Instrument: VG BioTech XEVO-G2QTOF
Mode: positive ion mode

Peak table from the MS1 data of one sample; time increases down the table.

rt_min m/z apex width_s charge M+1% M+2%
10.13 190.957 2.4e2 2 - - -
10.13 251.134 2.0e2 3 - - -
10.13 355.100 1.6e2 4 - - -
10.13 150.027 1.4e2 3 - - -
10.13 381.076 1.1e2 2 - - -
10.13 225.165 2.2e2 1 - - -
10.13 279.153 1.9e2 1 - - -
10.13 279.230 1.6e2 5 - - -
10.13 158.959 1.2e2 3 - - -
10.13 648.192 1.2e2 2 - - -
10.13 255.225 1.1e2 2 - - -
10.14 267.269 1.4e2 2 - - -
10.14 138.053 1.4e2 2 - - -
10.14 205.081 1.3e2 1 - - -
10.14 104.106 1.2e2 4 - - -
10.15 158.964 1.4e2 3 - - -
10.15 110.020 1.7e2 18 - - -
10.15 113.100 1.3e2 2 - - -
10.15 113.017 2.7e2 3 - - -
10.16 178.991 2.3e2 1 - - -
10.16 648.222 2.6e2 2 - - -
10.16 250.134 1.2e2 1 - - -
10.16 200.125 1.2e2 1 - - -
10.17 85.075 1.4e2 4 - - -
10.17 449.109 2.7e2 2 - - -
10.17 176.091 1.5e2 4 - - -
10.17 381.082 1.9e2 2 - - -
10.17 109.519 1.1e2 5 - - -
10.19 130.049 2.4e2 5 - - -
10.19 171.149 1.6e2 2 - - -
10.19 114.015 1.3e2 1 - - -
10.19 283.263 4.6e2 4 - - -
10.19 147.931 2.0e2 7 - - -
10.19 128.105 1.7e2 2 - - -
10.19 279.229 1.7e2 2 - - -
10.19 160.096 1.6e2 6 - - -
10.19 251.139 2.7e2 3 - - -
10.19 149.932 1.9e2 5 - - -
10.20 140.995 2.2e2 3 - - -
10.20 267.269 1.4e2 4 - - -
10.20 195.993 1.9e2 4 - - -
10.21 225.166 1.9e2 7 - - -
10.21 141.986 1.5e2 4 - - -
10.21 151.038 1.2e2 4 - - -
10.21 648.231 1.6e2 5 - - -
10.22 112.515 1.9e2 3 - - -
10.22 101.071 1.7e2 3 - - -
10.22 648.220 1.5e2 4 - - -
10.22 102.126 1.2e2 3 - - -
10.24 140.993 1.9e2 3 - - -
10.25 283.266 4.7e2 3 - - -
10.25 355.105 1.8e2 6 - - -
10.25 237.224 1.2e2 3 - - -
10.25 182.958 1.5e2 2 - - -
10.25 226.183 1.2e2 3 - - -
10.25 188.959 2.0e2 1 - - -
10.25 182.962 2.0e2 6 - - -
10.25 149.025 1.6e2 4 - - -
10.25 381.074 1.5e2 4 - - -
10.25 240.158 1.4e2 5 - - -
10.25 354.098 1.2e2 5 - - -
10.26 141.979 2.0e2 2 - - -
10.26 151.035 2.1e2 3 - - -
10.27 223.990 3.2e2 5 - - -
10.27 141.983 3.0e2 3 - - -
10.27 156.992 2.5e2 4 - - -
10.27 240.163 1.5e2 2 - - -
10.28 186.980 3.9e2 2 - - -
10.28 132.530 1.4e2 3 - - -
10.28 174.959 1.2e2 3 - - -
10.28 140.995 2.4e2 2 - - -
10.29 449.112 3.7e2 6 - - -
10.29 128.108 2.3e2 3 - - -
10.29 149.931 2.2e2 2 - - -
10.29 226.181 1.2e2 1 - - -
10.29 128.105 1.3e2 1 - - -
10.29 225.199 1.7e2 1 - - -
10.29 147.075 1.4e2 2 - - -
10.30 158.964 1.4e2 3 - - -
10.30 95.045 1.2e2 2 - - -
10.30 111.520 4.7e2 3 - - -
10.31 94.044 2.9e2 2 - - -
10.31 450.113 1.3e2 2 - - -
10.31 149.021 1.2e2 2 - - -
10.31 151.034 1.9e2 6 - - -
10.31 147.931 1.8e2 3 - - -
10.31 139.994 1.7e2 3 - - -
10.31 176.090 1.2e2 2 - - -
10.32 148.060 2.5e2 1 - - -
10.32 113.098 1.6e2 2 - - -
10.32 284.270 1.1e2 3 - - -
10.32 127.039 1.4e2 3 - - -
10.32 286.908 1.2e2 2 - - -
10.33 186.984 3.0e2 4 - - -
10.33 265.152 1.5e2 4 - - -
10.33 182.961 1.3e2 3 - - -
10.33 339.157 1.2e2 1 - - -
10.33 255.231 1.2e2 1 - - -
10.33 160.983 1.2e2 1 - - -
10.33 188.955 2.6e2 3 - - -
